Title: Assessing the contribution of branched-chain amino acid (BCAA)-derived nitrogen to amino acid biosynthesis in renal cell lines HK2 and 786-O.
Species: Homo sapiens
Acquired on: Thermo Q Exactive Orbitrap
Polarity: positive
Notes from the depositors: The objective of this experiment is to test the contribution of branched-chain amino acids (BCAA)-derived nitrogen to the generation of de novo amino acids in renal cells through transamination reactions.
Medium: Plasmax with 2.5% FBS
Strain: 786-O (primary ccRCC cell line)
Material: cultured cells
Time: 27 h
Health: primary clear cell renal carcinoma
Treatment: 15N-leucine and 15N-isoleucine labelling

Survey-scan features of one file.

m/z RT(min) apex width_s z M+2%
550.835 17.51 2.8e5 8 - -
663.845 17.51 2.3e5 9 - -
168.922 17.51 2.1e5 10 - -
250.948 17.51 2.0e5 10 - -
154.946 17.51 1.6e5 9 - -
504.849 17.51 1.1e5 12 - -
442.899 17.54 1.3e6 15 - -
720.772 17.54 9.7e5 12 - -
685.827 17.54 6.6e5 10 - -
185.114 17.54 5.5e5 19 - -
742.753 17.54 4.7e5 14 - -
414.848 17.54 4.7e5 21 - -
186.956 17.54 4.5e5 15 - -
707.809 17.54 3.4e5 8 - -
590.855 17.54 3.3e5 12 - -
142.966 17.54 2.8e5 17 - -
559.854 17.54 2.5e5 10 - -
104.008 17.54 2.5e5 18 - -
316.920 17.54 2.2e5 10 - -
349.195 17.54 1.9e5 17 - -
127.969 17.54 1.7e5 13 - -
251.943 17.54 1.7e5 10 - -
286.927 17.54 1.6e5 17 - -
398.883 17.56 1.2e6 14 - -
105.042 17.56 5.5e5 18 - -
209.972 17.56 5.2e5 19 - -
696.817 17.56 4.3e5 10 - -
317.915 17.56 4.0e5 10 - -
727.818 17.56 3.6e5 10 - -
581.836 17.56 3.3e5 13 - -
292.920 17.56 3.2e5 14 - -
718.799 17.56 2.6e5 8 - -
248.930 17.56 2.3e5 10 - -
358.879 17.56 2.1e5 18 - -
359.920 17.56 1.9e5 9 - -
541.818 17.56 1.8e5 6 - -
201.109 17.56 1.0e5 19 - -
128.968 17.58 1.4e6 17 - -
128.961 17.58 8.3e5 10 - -
705.834 17.58 3.2e5 13 - -
302.904 17.58 2.9e5 15 - -
739.812 17.58 1.9e5 10 - -
621.854 17.58 1.8e5 10 - -
239.088 17.60 2.7e5 5 - -
634.818 17.60 2.1e5 12 - -
528.853 17.60 2.1e5 12 - -
168.924 17.60 1.9e5 13 - -
274.958 17.60 1.8e5 12 - -
652.764 17.62 3.5e5 10 - -
608.774 17.62 3.4e5 9 - -
171.098 17.62 3.2e5 21 - -
173.078 17.62 2.6e5 27 - -
442.874 17.62 2.3e5 13 - -
398.871 17.62 2.0e5 26 - -
693.813 17.62 2.0e5 6 - -
651.822 17.62 1.9e5 10 - -
213.145 17.62 1.9e5 12 - -
699.794 17.62 1.4e5 12 - -
568.782 17.64 9.4e5 10 - -
546.800 17.64 5.5e5 12 - -
436.839 17.64 5.2e5 12 - -
674.746 17.64 3.1e5 12 - -
736.745 17.64 1.8e5 13 - -
586.783 17.64 1.7e5 4 - -
662.813 17.64 1.6e5 8 - -
648.819 17.66 1.4e6 12 - -
586.819 17.66 1.1e6 12 - -
670.800 17.66 9.4e5 10 - -
524.819 17.66 9.4e5 12 - -
330.875 17.66 7.7e5 13 - -
608.800 17.66 7.5e5 10 - -
626.837 17.66 6.8e5 13 - -
732.800 17.66 6.4e5 13 - -
692.782 17.66 5.8e5 9 - -
630.782 17.66 5.2e5 12 - -
710.818 17.66 5.0e5 12 - -
714.764 17.66 3.4e5 9 - -
144.920 17.66 2.8e5 5 - -
464.817 17.66 1.5e5 7 - -
442.835 17.66 1.5e5 8 - -
650.819 17.66 1.4e5 5 - -
502.811 17.69 8.4e5 13 - -
128.940 17.69 7.3e5 19 - -
374.866 17.69 4.5e5 12 - -
458.873 17.69 3.7e5 12 - -
398.844 17.69 2.8e5 9 - -
144.944 17.69 2.4e5 12 - -
128.976 17.69 2.0e5 5 - -
144.909 17.69 1.9e5 17 - -
226.910 17.69 1.8e5 14 - -
482.855 17.69 1.7e5 8 - -
199.093 17.69 1.5e5 10 - -
228.909 17.71 1.2e6 16 - -
686.774 17.71 3.7e5 9 - -
80.953 17.71 2.9e5 21 - -
540.793 17.71 2.6e5 10 - -
624.774 17.71 2.5e5 9 - -
646.756 17.71 1.6e5 10 - -
668.737 17.71 1.4e5 10 - -
201.109 17.71 1.2e5 42 - -
504.834 17.71 1.1e5 10 - -
434.829 17.73 6.4e5 10 - -
478.792 17.73 5.7e5 12 - -
456.811 17.73 4.7e5 10 - -
374.891 17.73 3.7e5 12 - -
584.756 17.73 3.5e5 10 - -
602.792 17.73 3.5e5 10 - -
290.909 17.73 3.0e5 12 - -
518.786 17.73 2.8e5 10 - -
748.774 17.73 2.2e5 9 - -
562.774 17.73 2.2e5 10 - -
122.945 17.73 2.0e5 14 - -
390.829 17.73 1.9e5 10 - -
346.849 17.73 1.9e5 11 - -
574.802 17.73 1.5e5 10 - -
414.819 17.73 1.3e5 10 - -
257.135 17.73 1.3e5 46 - -
690.719 17.73 1.2e5 8 - -
624.748 17.73 1.2e5 10 - -
412.821 17.75 9.4e5 12 - -
558.829 17.75 5.8e5 12 - -
580.811 17.75 5.6e5 12 - -
496.829 17.75 5.5e5 12 - -
228.006 17.75 5.4e5 41 - -
412.847 17.75 5.3e5 13 - -
518.811 17.75 5.0e5 10 - -
308.855 17.75 4.6e5 12 - -
284.866 17.75 4.1e5 16 - -
664.793 17.75 4.1e5 10 - -
642.811 17.75 2.6e5 10 - -
428.795 17.75 2.2e5 11 - -
494.766 17.75 2.0e5 11 - -
596.784 17.75 1.9e5 8 - -
726.792 17.75 1.8e5 12 - -
544.855 17.75 1.7e5 10 - -
474.847 17.75 1.5e5 10 - -
213.109 17.75 1.2e5 52 - -
430.821 17.75 1.2e5 10 - -
534.785 17.75 1.1e5 6 - -
243.119 17.75 1.1e5 47 - -
708.756 17.75 1.1e5 9 - -
129.052 17.75 1.1e5 27 - -
177.976 17.75 1.1e5 51 - -
328.865 17.77 8.8e5 13 - -
322.831 17.77 5.5e5 10 - -
202.891 17.77 5.0e5 12 - -
284.875 17.77 4.7e5 13 - -
324.858 17.77 3.1e5 13 - -
388.802 17.77 2.9e5 13 - -
352.844 17.77 2.5e5 11 - -
240.885 17.77 2.3e5 13 - -
374.826 17.77 1.9e5 9 - -
680.766 17.77 1.8e5 8 - -
344.839 17.77 1.7e5 12 - -
428.821 17.77 1.6e5 10 - -
186.924 17.77 1.4e5 12 - -
144.974 17.77 1.3e5 13 - -
390.865 17.77 1.2e5 9 - -
282.838 17.80 9.5e5 12 - -
244.883 17.80 4.2e5 13 - -
366.821 17.80 3.3e5 10 - -
96.927 17.80 2.9e5 14 - -
144.910 17.80 2.3e5 12 - -
300.840 17.80 1.4e5 13 - -
512.803 17.80 1.4e5 8 - -
330.863 17.80 1.2e5 8 - -
260.857 17.80 1.2e5 12 - -
176.875 17.82 1.1e6 14 - -
218.895 17.82 6.2e5 17 - -
178.902 17.82 2.7e5 21 - -
178.873 17.82 2.4e5 13 - -
284.837 17.82 2.1e5 12 - -
219.929 17.82 1.6e5 18 - -
324.829 17.82 1.4e5 8 - -
450.803 17.82 1.3e5 12 - -
98.984 17.84 5.7e5 10 - -
216.867 17.84 3.2e5 13 - -
180.903 17.84 2.0e5 17 - -
144.935 17.84 1.7e5 19 - -
234.869 17.84 1.4e5 13 - -
182.948 17.84 1.0e5 47 - -
204.206 17.86 1.2e5 96 - -
243.980 17.88 8.0e5 24 - -
245.978 17.88 1.1e5 24 - -
366.960 17.90 4.7e5 31 1 -
326.208 17.95 1.2e5 36 - -
98.984 17.97 7.8e5 8 - -
232.040 17.97 6.5e5 75 - -
277.094 17.97 4.8e5 32 - -
364.962 17.97 4.7e5 30 - -
273.264 17.97 3.7e5 45 1 -
332.161 17.97 2.0e5 65 - -
368.957 17.97 1.9e5 21 - -
421.172 17.97 1.1e5 14 - -
198.922 17.99 2.8e5 22 - -
143.154 17.99 1.4e5 65 - -
288.006 17.99 1.2e5 19 - -
160.180 18.03 2.4e5 217 - -
189.215 18.05 1.9e5 179 - -
388.225 18.05 1.4e5 80 - -
